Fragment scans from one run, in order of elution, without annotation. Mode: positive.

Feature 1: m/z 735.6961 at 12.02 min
picco 124.9999: 4
picco 184.0723: 49
picco 185.0802: 10
picco 189.1664: 3
picco 195.0355: 2
picco 219.2126: 4
picco 327.3310: 2
picco 367.3622: 3
picco 369.3519: 37
picco 447.4190: 10
picco 459.4194: 10
picco 515.4762: 3
picco 595.5513: 3
picco 735.6990: 100

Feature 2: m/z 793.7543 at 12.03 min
picco 59.0625: 29
picco 184.0744: 7
picco 314.2697: 2
picco 369.3549: 6
picco 493.4301: 1
picco 494.4182: 3
picco 519.4305: 3
picco 521.4583: 2
picco 522.4581: 7
picco 524.4751: 2
picco 547.4632: 2
picco 548.4703: 3
picco 549.4976: 1
picco 550.4972: 5
picco 575.5111: 5
picco 576.4997: 6
picco 576.5229: 1
picco 608.5363: 2
picco 652.5237: 7
picco 735.5739: 17
picco 793.7463: 100

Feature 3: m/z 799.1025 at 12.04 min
picco 217.0178: 64
picco 411.0469: 100
picco 587.0543: 5
picco 605.0728: 37
picco 799.1003: 18

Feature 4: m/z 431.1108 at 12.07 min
picco 116.9683: 19
picco 134.9793: 4
picco 195.0361: 72
picco 237.0832: 100
picco 431.1127: 7

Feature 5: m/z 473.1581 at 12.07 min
picco 116.9681: 17
picco 195.0361: 79
picco 237.0824: 100
picco 279.0938: 16

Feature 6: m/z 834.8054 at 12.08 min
picco 100.1129: 33
picco 184.0848: 7
picco 311.2639: 6
picco 369.3517: 10
picco 405.3016: 7
picco 406.3119: 7
picco 535.4701: 62
picco 535.5054: 11
picco 537.5035: 6
picco 547.4670: 17
picco 549.4855: 59
picco 561.4830: 42
picco 563.5023: 100
picco 575.4990: 38
picco 577.5210: 8
picco 589.4936: 7
picco 589.5247: 20
picco 591.5239: 10
picco 629.5426: 14
picco 651.5595: 6
picco 775.5173: 11
picco 775.5483: 10

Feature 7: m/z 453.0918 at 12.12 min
picco 217.0184: 33
picco 259.0644: 100
picco 453.0960: 28

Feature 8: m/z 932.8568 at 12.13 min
picco 100.1128: 1
picco 549.4824: 1
picco 577.5183: 3
picco 603.5315: 6
picco 604.5366: 3
picco 605.5466: 9
picco 631.5608: 8
picco 632.5680: 4
picco 633.5768: 21
picco 659.5938: 3
picco 915.8295: 2
picco 932.8516: 100

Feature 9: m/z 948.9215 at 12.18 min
picco 365.3201: 4
picco 369.3491: 5
picco 577.5193: 14
picco 603.5312: 34
picco 605.5526: 5
picco 647.6323: 23
picco 649.5150: 13
picco 649.5920: 30
picco 649.6456: 72
picco 675.6616: 79
picco 677.6766: 4
picco 931.9038: 11
picco 948.9084: 100

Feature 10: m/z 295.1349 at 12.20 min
picco 116.9683: 60
picco 134.9786: 7
picco 195.0364: 100
picco 196.0398: 4
picco 237.0833: 95

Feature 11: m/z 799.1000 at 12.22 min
picco 217.0183: 59
picco 411.0472: 100
picco 605.0761: 31
picco 799.1024: 17

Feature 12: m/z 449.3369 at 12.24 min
picco 59.0628: 100
picco 116.9705: 14
picco 177.1127: 5
picco 195.0355: 58
picco 196.0368: 12
picco 197.0387: 14
picco 217.0159: 8
picco 238.9968: 8
picco 253.0907: 11
picco 254.0810: 5
picco 255.1000: 19
picco 255.1665: 7
picco 283.1544: 5
picco 344.9126: 5
picco 359.1851: 5
picco 361.0255: 13
picco 368.3279: 6
picco 372.0654: 5
picco 388.9153: 5
picco 388.9877: 5
picco 389.0907: 5
picco 443.9486: 6

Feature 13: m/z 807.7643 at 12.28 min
picco 59.0644: 23
picco 184.0752: 10
picco 369.3644: 9
picco 535.4586: 11
picco 536.4944: 5
picco 556.6155: 8
picco 624.4996: 27
picco 624.5529: 18
picco 744.4738: 3
picco 748.5245: 16
picco 748.5786: 6
picco 772.6803: 20
picco 790.7162: 7
picco 807.7624: 100

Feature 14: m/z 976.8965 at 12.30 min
picco 369.3535: 3
picco 603.5346: 5
picco 621.5544: 6
picco 623.5621: 4
picco 649.5895: 53
picco 651.5983: 6
picco 677.6248: 28
picco 782.5572: 9
picco 853.7247: 4
picco 973.6950: 4
picco 976.9013: 100

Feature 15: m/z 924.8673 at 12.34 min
picco 367.3367: 6
picco 369.3519: 8
picco 577.5159: 13
picco 579.5289: 8
picco 601.5197: 11
picco 603.5332: 24
picco 623.5738: 100
picco 625.5139: 24
picco 627.5298: 6
picco 651.5308: 6
picco 651.6066: 49
picco 907.7748: 17

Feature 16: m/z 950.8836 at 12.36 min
picco 367.3336: 3
picco 369.3494: 7
picco 603.5359: 8
picco 605.5452: 8
picco 623.5713: 9
picco 649.5897: 80
picco 651.5322: 6
picco 651.6057: 66
picco 677.6170: 4
picco 950.8787: 100

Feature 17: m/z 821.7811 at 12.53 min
picco 59.0631: 32
picco 521.4581: 31
picco 522.4604: 56
picco 524.4777: 5
picco 547.4711: 22
picco 548.4741: 47
picco 549.4858: 50
picco 550.4906: 100
picco 551.4944: 5
picco 575.5101: 15
picco 576.5087: 37
picco 577.5200: 5
picco 578.5218: 17
picco 604.5352: 7
picco 762.5775: 8
picco 763.5789: 6
picco 804.7189: 6

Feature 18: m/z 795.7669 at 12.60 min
picco 59.0625: 75
picco 184.0728: 10
picco 369.3519: 19
picco 383.3713: 15
picco 494.4206: 9
picco 495.4328: 22
picco 496.4395: 22
picco 496.4570: 14
picco 521.4536: 43
picco 522.4579: 92
picco 523.4684: 41
picco 524.4752: 70
picco 549.4880: 52
picco 550.4901: 100
picco 552.5048: 10
picco 577.5179: 19
picco 578.5211: 40
picco 654.5535: 26
picco 736.5212: 11
picco 736.5557: 11
picco 778.6556: 9
picco 782.6025: 10

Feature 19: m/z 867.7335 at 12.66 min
picco 579.5205: 1
picco 580.5369: 1
picco 585.4809: 1
picco 594.5566: 1
picco 599.4987: 1
picco 723.4897: 2
picco 782.5657: 14
picco 809.5850: 1
picco 867.7365: 100

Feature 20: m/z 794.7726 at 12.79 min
picco 301.2891: 10
picco 369.3523: 100
picco 383.3676: 73
picco 495.4380: 13
picco 521.4550: 26
picco 523.4722: 21
picco 549.4869: 29
picco 551.5038: 4
picco 577.5145: 7
picco 653.5435: 8
picco 777.7524: 7

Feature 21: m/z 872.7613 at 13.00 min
picco 184.0739: 1
picco 339.2898: 1
picco 369.3482: 1
picco 547.4702: 1
picco 549.4861: 5
picco 573.4880: 14
picco 575.5024: 13
picco 577.5179: 2
picco 599.5042: 3
picco 601.5178: 11
picco 603.5331: 9
picco 687.6229: 1
picco 813.7391: 1
picco 814.6364: 1
picco 855.7405: 3
picco 872.7673: 100

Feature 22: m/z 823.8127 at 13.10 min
picco 59.0630: 11
picco 522.4620: 5
picco 523.4709: 24
picco 524.4730: 44
picco 549.4869: 46
picco 550.4901: 100
picco 551.5005: 18
picco 552.5059: 38
picco 577.5172: 22
picco 578.5204: 46
picco 764.5904: 6

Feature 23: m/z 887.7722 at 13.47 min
picco 59.0628: 5
picco 184.0728: 1
picco 369.3560: 1
picco 370.3548: 1
picco 564.4930: 1
picco 577.5225: 1
picco 578.5158: 1
picco 587.5012: 1
picco 588.5026: 4
picco 601.5118: 1
picco 602.5161: 1
picco 605.2872: 1
picco 616.5389: 1
picco 780.5482: 1
picco 788.6102: 1
picco 887.7809: 100

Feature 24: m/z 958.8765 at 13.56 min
picco 83.0870: 1
picco 100.1126: 5
picco 237.0811: 1
picco 265.2484: 1
picco 575.5025: 1
picco 603.5360: 5
picco 604.5358: 1
picco 605.5472: 1
picco 607.5551: 1
picco 631.5651: 3
picco 632.5657: 1
picco 657.5794: 1
picco 659.5953: 13
picco 687.6209: 1
picco 839.4829: 1
picco 898.7307: 1
picco 941.8516: 2
picco 955.8040: 2
picco 958.8730: 100

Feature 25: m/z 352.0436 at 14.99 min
picco 146.8725: 17
picco 148.8895: 28
picco 195.0356: 6
picco 232.9828: 100
picco 250.9942: 19
picco 292.0177: 6
picco 293.0054: 67
picco 311.0145: 13
picco 352.0400: 16

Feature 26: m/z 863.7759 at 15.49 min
picco 59.0627: 5
picco 563.5026: 8
picco 564.5054: 15
picco 564.5452: 1
picco 575.5013: 2
picco 576.5084: 3
picco 577.5214: 2
picco 578.5171: 6
picco 589.5187: 2
picco 590.5165: 3
picco 591.5364: 2
picco 592.5383: 5
picco 604.5432: 3
picco 669.5478: 1
picco 778.5475: 1
picco 781.5227: 1
picco 781.5672: 2
picco 846.7302: 2
picco 863.7812: 100

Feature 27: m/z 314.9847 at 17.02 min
picco 62.9848: 7
picco 91.0551: 10
picco 98.9755: 8
picco 128.9556: 9
picco 145.0186: 12
picco 149.0614: 13
picco 184.9802: 16
picco 194.9605: 8
picco 195.0049: 7
picco 195.0314: 19
picco 195.0427: 7
picco 227.0273: 13
picco 232.9909: 29
picco 242.1852: 6
picco 254.9669: 12
picco 254.9958: 14
picco 255.0475: 7
picco 256.9656: 37
picco 271.0121: 11
picco 280.2345: 8
picco 298.2439: 11
picco 314.9873: 100

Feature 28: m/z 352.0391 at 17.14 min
picco 146.8732: 21
picco 148.8891: 27
picco 195.0340: 8
picco 232.9224: 4
picco 232.9837: 100
picco 250.9950: 21
picco 292.0205: 7
picco 293.0048: 70
picco 311.0158: 17
picco 352.0420: 18

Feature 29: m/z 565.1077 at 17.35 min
picco 195.0361: 25
picco 310.9961: 5
picco 329.0078: 12
picco 371.0538: 100

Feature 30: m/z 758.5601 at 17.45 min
picco 184.0726: 23
picco 281.0515: 2
picco 341.0211: 1
picco 503.1043: 2
picco 758.5688: 100

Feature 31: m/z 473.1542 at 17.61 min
picco 116.9679: 18
picco 195.0355: 82
picco 237.0822: 100
picco 279.0924: 12
picco 473.1589: 20

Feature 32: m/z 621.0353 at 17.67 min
picco 133.0855: 6
picco 177.1121: 7
picco 217.0176: 9
picco 232.9856: 13
picco 324.9077: 15
picco 342.9169: 4
picco 427.0122: 89
picco 445.0244: 13
picco 456.9232: 8
picco 473.0082: 6
picco 478.9801: 7
picco 500.9053: 8
picco 516.9622: 7
picco 542.9183: 6
picco 560.9359: 23
picco 561.2092: 12
picco 603.0315: 51
picco 612.8776: 17
picco 621.0396: 100

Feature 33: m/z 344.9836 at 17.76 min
picco 104.9932: 24
picco 180.9789: 5
picco 181.0155: 11
picco 262.9818: 100
picco 328.0837: 5
picco 344.9852: 75

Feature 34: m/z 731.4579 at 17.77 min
picco 89.0603: 2
picco 133.0853: 6
picco 155.1002: 1
picco 177.1127: 3
picco 184.0741: 2
picco 221.1381: 1
picco 238.9963: 3
picco 265.1710: 1
picco 433.0286: 3
picco 537.3867: 1
picco 609.0526: 2
picco 610.9794: 1
picco 627.0214: 1
picco 627.2609: 1
picco 643.0602: 1
picco 653.1263: 1
picco 671.4153: 1
picco 714.4409: 1
picco 722.2061: 1
picco 722.9448: 16
picco 723.4393: 1
picco 731.4573: 100

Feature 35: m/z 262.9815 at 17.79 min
picco 82.9990: 12
picco 98.9765: 3
picco 101.0091: 23
picco 101.9513: 8
picco 104.9925: 68
picco 116.9677: 4
picco 142.9766: 4
picco 143.0192: 14
picco 143.0549: 33
picco 161.0258: 3
picco 161.0656: 8
picco 162.0076: 6
picco 180.9788: 9
picco 181.0158: 3
picco 195.0352: 8
picco 203.0386: 3
picco 203.0775: 14
picco 203.1125: 19
picco 204.9764: 4
picco 220.9706: 7
picco 262.9813: 100

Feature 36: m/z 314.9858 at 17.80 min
picco 59.0640: 6
picco 62.9857: 5
picco 98.9757: 12
picco 116.9672: 5
picco 136.9241: 6
picco 176.9516: 6
picco 184.9746: 8
picco 194.9652: 20
picco 195.0332: 7
picco 212.9747: 7
picco 217.0237: 14
picco 227.0218: 16
picco 232.9912: 36
picco 242.1834: 5
picco 254.9765: 24
picco 254.9998: 11
picco 255.0455: 6
picco 256.9674: 9
picco 256.9808: 6
picco 272.9746: 10
picco 284.9778: 6
picco 314.9853: 100

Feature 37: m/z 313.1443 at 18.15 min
picco 59.0625: 7
picco 65.0415: 5
picco 91.0554: 95
picco 118.0861: 21
picco 119.0894: 31
picco 121.0312: 7
picco 149.0231: 100
picco 176.9290: 6
picco 192.9037: 5
picco 192.9172: 4
picco 205.0856: 26
picco 214.1825: 6
picco 234.8918: 5
picco 252.9052: 9
picco 294.9079: 12
picco 295.2270: 8
picco 296.2234: 10
picco 313.1418: 20

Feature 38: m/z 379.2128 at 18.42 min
picco 149.0234: 6
picco 154.9333: 8
picco 172.9430: 9
picco 196.9434: 11
picco 214.9537: 100
picco 216.9487: 6
picco 220.9448: 5
picco 232.9636: 11
picco 256.9643: 21
picco 256.9990: 12
picco 257.9694: 8
picco 258.9382: 8
picco 258.9641: 34
picco 275.0141: 6
picco 276.9796: 5
picco 279.0918: 4
picco 280.0940: 7
picco 298.9493: 6
picco 319.0003: 7

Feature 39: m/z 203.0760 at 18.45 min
picco 82.9990: 90
picco 96.0677: 6
picco 97.0782: 5
picco 101.0091: 100
picco 101.9509: 9
picco 111.0033: 10
picco 119.0183: 13
picco 125.0731: 12
picco 143.0184: 26
picco 143.0337: 5
picco 143.0556: 64
picco 155.0800: 11
picco 161.0277: 6
picco 161.0645: 22
picco 167.0820: 11
picco 173.1099: 6
picco 185.0471: 6
picco 185.0901: 9
picco 203.0748: 10

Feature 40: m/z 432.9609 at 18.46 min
picco 89.0620: 13
picco 195.0328: 42
picco 216.9497: 38
picco 238.0837: 15
picco 256.9638: 100
picco 266.8653: 13
picco 292.9862: 14
picco 310.9153: 24
picco 312.8788: 31
picco 312.9942: 12
picco 313.0310: 22
picco 330.8824: 20
picco 350.9625: 51
picco 352.8567: 13
picco 372.8753: 13
picco 372.9094: 21
picco 372.9432: 18
picco 374.9348: 76
picco 414.9469: 44
picco 414.9830: 22
picco 415.2553: 47
picco 432.9619: 18

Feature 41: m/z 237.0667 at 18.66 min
picco 88.9376: 6
picco 98.9762: 22
picco 114.9537: 4
picco 116.9682: 100
picco 134.9784: 8
picco 158.9964: 11
picco 159.0332: 8
picco 195.0355: 87

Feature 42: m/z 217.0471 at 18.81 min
picco 54.9880: 6
picco 71.9527: 6
picco 98.9758: 100
picco 114.9182: 11
picco 155.0687: 7
picco 157.0164: 22
picco 158.0121: 40

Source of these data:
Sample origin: Homo sapiens
Sample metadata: method: positive mode QTOF; material: cultured liver cells; strain: Huh-7
Title: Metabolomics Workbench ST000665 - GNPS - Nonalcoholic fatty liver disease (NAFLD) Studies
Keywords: Metabolomics Workbench, ST000665, MS analysis
